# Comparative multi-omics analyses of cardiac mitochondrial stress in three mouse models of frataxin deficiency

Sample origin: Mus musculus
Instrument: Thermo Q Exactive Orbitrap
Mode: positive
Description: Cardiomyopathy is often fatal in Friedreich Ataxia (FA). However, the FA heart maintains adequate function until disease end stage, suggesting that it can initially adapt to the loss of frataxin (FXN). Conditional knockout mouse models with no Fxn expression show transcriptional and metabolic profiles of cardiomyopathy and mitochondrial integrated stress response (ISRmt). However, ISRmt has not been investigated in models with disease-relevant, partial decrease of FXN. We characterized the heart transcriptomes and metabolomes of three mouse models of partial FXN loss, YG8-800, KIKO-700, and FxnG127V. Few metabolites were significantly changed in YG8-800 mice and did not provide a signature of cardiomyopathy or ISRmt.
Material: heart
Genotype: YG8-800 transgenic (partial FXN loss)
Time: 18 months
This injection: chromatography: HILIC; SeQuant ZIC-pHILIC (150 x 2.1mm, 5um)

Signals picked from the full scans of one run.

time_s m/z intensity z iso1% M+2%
758 605.894 4.0e4 - - -
758 256.927 3.8e4 - - -
758 487.115 3.6e4 - - -
758 333.086 3.3e4 - - -
759 433.886 3.9e5 - - -
759 336.893 3.1e5 - - -
759 202.107 2.9e5 - - -
759 112.050 2.4e5 - - -
759 196.961 1.7e5 - - -
759 357.933 3.9e4 - - -
759 120.966 3.9e4 - - -
759 573.819 3.8e4 - - -
759 399.904 3.7e4 - - -
759 641.934 3.3e4 - - -
761 144.982 4.7e5 - - -
761 140.011 4.1e5 - - -
761 98.984 2.7e5 - - -
761 123.044 6.4e4 - - -
761 270.064 5.7e4 - - -
761 311.964 4.3e4 - - -
761 531.864 3.4e4 - - -
761 514.836 3.3e4 - - -
762 146.027 3.1e5 - - -
762 116.011 2.8e5 - - -
762 180.086 1.7e5 - - -
762 400.900 1.4e5 - - -
762 476.827 3.2e4 - - -
763 438.841 3.2e5 1 6 -
763 353.920 1.0e5 - - -
763 480.935 8.7e4 - - -
763 212.105 7.5e4 - - -
763 584.088 4.8e4 - - -
763 417.859 3.9e4 - - -
763 658.741 3.3e4 - - -
763 359.013 3.2e4 - - -
764 260.053 3.3e5 1 8 -
764 145.049 8.1e4 - - -
764 688.065 6.6e4 - - -
764 218.942 3.7e4 - - -
764 414.896 3.4e4 - - -
764 600.893 3.0e4 - - -
766 263.052 2.5e5 1 7 -
766 262.139 2.2e5 1 12 -
766 242.042 1.6e5 - - -
766 224.031 1.5e5 - - -
766 81.033 4.0e4 - - -
766 165.076 3.7e4 - - -
766 210.061 3.1e4 - - -
767 207.005 4.8e5 1 7 -
767 382.959 1.1e5 - - -
767 265.008 4.7e4 - - -
767 269.116 4.2e4 - - -
767 366.999 3.5e4 - - -
767 485.045 3.3e4 - - -
767 540.833 3.0e4 - - -
768 225.015 3.0e5 1 7 -
768 290.145 8.8e4 - - -
768 320.019 8.0e4 - - -
768 191.102 5.7e4 - - -
768 285.034 4.4e4 - - -
768 545.012 4.2e4 - - -
768 324.975 3.9e4 - - -
768 302.993 3.4e4 - - -
768 566.994 3.2e4 - - -
769 206.066 1.8e5 - - -
769 503.055 6.9e4 - - -
769 404.941 5.1e4 - - -
771 305.000 7.1e4 - - -
771 497.962 7.0e4 - - -
771 399.985 6.5e4 - - -
771 414.883 6.2e4 - - -
771 710.047 3.8e4 - - -
771 228.123 3.4e4 - - -
772 103.086 1.7e5 - - -
772 502.917 6.7e4 - - -
772 212.105 6.3e4 - - -
773 298.992 8.3e4 - - -
773 127.039 7.8e4 - - -
774 301.152 4.9e5 1 11 -
774 521.066 2.1e5 1 17 -
774 543.048 1.3e5 - - -
774 266.042 9.3e4 - - -
774 276.107 7.7e4 - - -
774 284.052 6.6e4 - - -
774 402.055 5.1e4 - - -
774 289.114 3.6e4 - - -
774 285.023 3.3e4 - - -
774 364.100 3.3e4 - - -
776 243.074 2.2e5 - - -
776 631.148 1.2e5 1 27 -
776 716.179 6.7e4 - - -
776 229.058 3.0e4 - - -
777 204.123 1.3e5 - - -
777 268.103 9.9e4 - - -
777 151.625 9.9e4 - - -
777 402.977 9.8e4 - - -
778 273.036 1.2e5 - - -
778 132.072 4.1e4 - - -
778 358.593 3.3e4 - - -
778 168.076 3.3e4 - - -
780 219.005 9.7e4 - - -
780 313.029 7.7e4 - - -
780 237.015 7.0e4 - - -
782 416.872 1.4e5 - - -
782 673.161 6.1e4 1 29 -
782 265.055 3.8e4 - - -
782 337.084 3.5e4 - - -
782 305.080 3.2e4 - - -
785 330.072 7.3e4 - - -
785 427.094 3.6e4 - - -
785 76.076 3.4e4 - - -
786 358.875 1.3e5 - - -
786 240.924 1.3e5 - - -
786 460.823 7.0e4 - - -
786 380.111 4.0e4 - - -
786 370.052 3.5e4 - - -
787 478.834 3.2e4 - - -
789 338.901 4.6e4 - - -
790 310.112 1.2e5 - - -
790 262.906 1.1e5 - - -
790 183.974 8.2e4 - - -
790 438.854 5.0e4 - - -
790 164.930 3.4e4 - - -
791 142.948 2.7e5 - - -
791 380.857 8.3e4 - - -
791 688.137 5.7e4 - - -
791 460.837 4.0e4 - - -
791 360.883 3.2e4 - - -
792 155.081 5.7e4 - - -
792 158.922 3.5e4 - - -
794 166.050 1.5e5 - - -
794 332.073 8.4e4 - - -
794 375.223 5.4e4 - - -
794 360.139 4.6e4 - - -
795 190.107 3.8e5 - - -
795 234.077 3.5e5 1 9 5
795 239.139 2.6e5 1 15 -
795 159.076 1.6e5 - - -
795 408.106 6.8e4 - - -
795 257.149 6.0e4 - - -
795 142.050 5.6e4 - - -
796 185.128 1.1e5 - - -
796 188.115 6.7e4 - - -
796 126.066 6.2e4 - - -
796 400.243 5.0e4 - - -
796 293.008 4.2e4 - - -
796 506.005 3.9e4 - - -
796 261.120 3.5e4 - - -
796 390.984 3.3e4 - - -
796 193.133 3.2e4 - - -
798 241.154 7.6e4 - - -
798 178.992 4.4e4 - - -
798 383.217 4.1e4 - - -
798 417.161 3.0e4 - - -
799 386.046 4.6e5 1 12 -
799 370.253 5.8e4 - - -
799 214.029 3.1e4 - - -
799 256.165 3.0e4 - - -
800 402.977 9.3e4 - - -
800 209.128 4.1e4 - - -
800 214.646 3.9e4 - - -
800 204.061 3.6e4 - - -
802 366.096 1.8e5 1 18 -
802 727.122 9.9e4 - - -
802 575.152 3.1e4 - - -
804 624.094 3.7e5 1 20 -
804 369.249 3.2e5 - - -
804 646.076 1.5e5 1 19 -
804 565.030 7.8e4 - - -
804 494.106 5.0e4 - - -
804 263.088 4.6e4 - - -
804 884.123 4.6e4 - - -
804 906.105 3.7e4 - - -
804 688.065 3.2e4 - - -
804 930.119 3.1e4 - - -
804 578.925 3.1e4 - - -
805 140.010 3.4e5 - - -
805 98.984 2.6e5 - - -
805 284.052 2.2e5 - - -
805 266.042 1.3e5 - - -
805 212.091 1.1e5 - - -
805 189.156 1.1e5 - - -
805 665.038 8.8e4 1 25 -
805 849.073 6.3e4 - - -
805 168.065 5.9e4 - - -
805 302.063 4.9e4 - - -
805 472.124 4.5e4 - - -
805 141.102 3.2e4 - - -
806 207.005 4.7e5 1 7 -
806 405.009 4.3e5 1 11 -
806 543.048 3.7e5 1 14 -
806 260.052 1.6e5 - - -
806 298.992 7.8e4 - - -
806 781.095 7.0e4 - - -
806 803.077 5.2e4 - - -
806 827.091 5.1e4 - - -
806 503.055 5.1e4 - - -
806 825.058 3.1e4 - - -
807 589.043 8.7e4 - - -
807 305.000 8.3e4 - - -
807 538.082 7.7e4 - - -
807 109.028 6.1e4 - - -
807 242.042 5.9e4 - - -
807 364.099 5.8e4 - - -
807 567.061 3.6e4 - - -
809 298.187 8.3e4 - - -
809 205.082 5.3e4 - - -
809 359.084 5.3e4 - - -
810 768.032 9.8e4 - - -
810 152.070 7.1e4 - - -
810 190.157 5.3e4 - - -
810 239.102 4.2e4 - - -
810 248.087 3.7e4 - - -
811 104.107 3.6e5 - - -
811 143.048 1.8e5 - - -
811 221.110 1.4e5 1 18 -
811 154.059 4.7e4 - - -
811 102.066 3.7e4 - - -
811 357.272 3.3e4 - - -
812 167.048 2.9e5 - - -
812 268.103 2.3e5 1 14 -
812 128.018 2.0e5 - - -
812 171.076 1.9e5 - - -
812 343.164 1.8e5 - - -
812 137.045 9.8e4 - - -
812 149.060 8.5e4 - - -
812 176.103 7.5e4 - - -
812 333.057 6.7e4 - - -
812 633.017 5.6e4 - - -
812 251.185 5.2e4 - - -
812 220.118 5.2e4 - - -
812 115.050 4.7e4 - - -
812 170.092 4.2e4 - - -
812 230.095 4.0e4 - - -
812 760.219 3.4e4 - - -
812 187.126 3.1e4 - - -
812 217.107 2.9e4 - - -
814 137.071 8.6e4 - - -
814 144.138 6.9e4 - - -
814 166.086 5.5e4 - - -
814 790.013 4.7e4 - - -
814 325.153 4.1e4 - - -
814 351.068 4.0e4 - - -
814 157.097 3.9e4 - - -
814 340.222 3.7e4 - - -
814 178.122 3.5e4 - - -
814 411.076 3.2e4 - - -
814 198.168 3.0e4 - - -
815 570.998 1.2e5 - - -
815 205.154 7.8e4 - - -
815 175.144 5.9e4 - - -
815 228.170 5.5e4 - - -
815 605.979 4.4e4 - - -
815 370.051 3.3e4 - - -
815 163.075 3.3e4 - - -
816 529.985 3.6e5 1 12 -
816 525.029 1.3e5 1 18 -
816 627.200 9.7e4 - - -
816 262.906 4.6e4 - - -
816 82.674 4.0e4 - - -
818 766.063 8.0e4 - - -
818 372.544 6.3e4 2 31 -
819 566.077 5.6e4 - - -
819 277.102 3.5e4 - - -
819 410.086 3.1e4 - - -
820 426.991 1.4e5 - - -
820 347.149 5.5e4 - - -
820 240.925 4.0e4 - - -
820 627.947 3.5e4 - - -
820 571.999 3.2e4 - - -
821 234.087 2.1e5 1 12 -
821 448.972 3.7e4 - - -
823 183.974 4.6e4 - - -
823 551.967 4.5e4 - - -
823 320.108 3.4e4 - - -
823 199.131 3.1e4 - - -
823 136.056 3.1e4 - - -
824 132.072 1.7e5 - - -
824 142.948 1.3e5 - - -
824 252.992 4.5e4 - - -
825 340.080 2.2e5 1 12 -
825 136.067 3.0e4 - - -
826 253.081 7.3e4 - - -
826 458.181 5.3e4 - - -
826 348.139 4.2e4 - - -
826 362.062 3.2e4 - - -
828 263.087 1.7e5 - - -
828 290.097 6.1e4 - - -
828 394.091 4.0e4 - - -
830 248.097 1.3e5 - - -
830 213.094 4.4e4 - - -
830 759.221 3.9e4 - - -
832 657.122 6.5e4 - - -
833 404.025 1.9e5 1 10 -
833 613.199 5.5e4 - - -
833 309.165 4.9e4 - - -
833 637.113 4.7e4 - - -
833 613.105 4.7e4 - - -
833 306.093 4.0e4 - - -
834 288.227 1.7e5 1 15 -
834 402.226 1.0e5 - - -
834 246.109 9.8e4 - - -
834 486.041 8.7e4 - - -
834 308.082 5.4e4 - - -
834 250.050 5.0e4 - - -
834 824.246 4.3e4 - - -
834 126.102 3.3e4 - - -
835 249.071 1.0e5 - - -
835 212.085 6.1e4 - - -
835 399.144 4.2e4 - - -
835 212.105 4.1e4 - - -
835 221.149 3.9e4 - - -
835 651.114 3.9e4 - - -
837 568.137 6.2e4 - - -
838 192.050 5.7e4 - - -
838 735.092 4.2e4 - - -
838 519.178 2.9e4 - - -
839 559.157 8.7e4 - - -
839 315.158 5.8e4 - - -
839 270.148 3.8e4 - - -
839 799.150 3.0e4 - - -
840 172.096 4.0e4 - - -
842 556.137 5.8e4 1 23 -
842 143.118 4.3e4 - - -
842 140.994 3.0e4 - - -
843 187.000 2.2e5 - - -
843 204.027 6.6e4 - - -
844 208.982 1.3e5 - - -
844 230.964 1.1e5 - - -
844 654.060 3.9e4 - - -
844 328.940 3.7e4 - - -
844 604.103 3.3e4 - - -
847 183.974 6.0e4 - - -
847 240.925 3.9e4 - - -
847 300.891 2.9e4 - - -
848 238.037 6.3e4 - - -
851 132.072 7.7e4 - - -
852 142.948 2.0e5 - - -
852 305.097 1.6e5 1 11 -
852 590.088 9.9e4 1 20 -
852 327.079 9.0e4 - - -
852 277.102 7.3e4 - - -
852 132.072 5.7e4 - - -
853 115.086 2.5e5 1 7 -
853 347.228 7.9e4 - - -
853 164.930 7.2e4 - - -
853 248.076 6.5e4 - - -
853 262.906 6.1e4 - - -
855 711.046 3.9e4 - - -
856 689.064 1.9e5 1 21 -
857 663.141 3.5e4 - - -
857 181.985 3.3e4 - - -
859 130.086 2.6e5 1 6 -
859 173.128 2.0e5 - - -
859 355.018 1.2e5 - - -
859 145.097 6.3e4 - - -
859 138.022 3.0e4 - - -
860 372.215 1.4e5 1 17 -
860 640.044 3.7e4 - - -
861 158.621 3.5e5 2 12 -
861 263.087 9.3e4 - - -
861 212.104 4.2e4 - - -
863 142.086 1.8e5 - - -
863 113.107 1.2e5 - - -
863 98.096 5.9e4 - - -
863 144.102 5.4e4 - - -
863 183.110 4.0e4 - - -
864 313.063 3.5e5 1 9 -
864 134.045 1.1e5 - - -
864 116.107 4.9e4 - - -
864 524.151 3.5e4 - - -
865 397.102 6.4e4 - - -
865 394.145 4.7e4 - - -
867 329.037 3.2e4 - - -
868 271.053 4.0e4 - - -
869 249.071 2.0e5 1 9 -
871 212.953 3.3e4 - - -
872 412.004 6.5e4 - - -
873 332.019 9.9e4 - - -
873 746.097 5.7e4 1 24 -
873 537.098 5.0e4 2 39 -
873 212.105 4.3e4 - - -
873 168.989 3.1e4 - - -
874 385.067 4.5e5 1 8 4
874 290.207 1.3e5 1 11 -
874 350.030 6.7e4 - - -
874 735.074 5.6e4 - - -
874 97.076 4.8e4 - - -
874 757.056 4.3e4 - - -
874 163.107 3.9e4 - - -
876 509.970 4.4e4 - - -
876 356.075 3.7e4 - - -
876 262.888 3.5e4 - - -
877 152.056 6.7e4 - - -
877 811.064 3.7e4 - - -
877 164.920 3.7e4 - - -
878 183.965 7.6e4 - - -
878 344.148 3.9e4 - - -
880 142.938 1.1e5 - - -
881 338.030 4.6e5 1 8 4
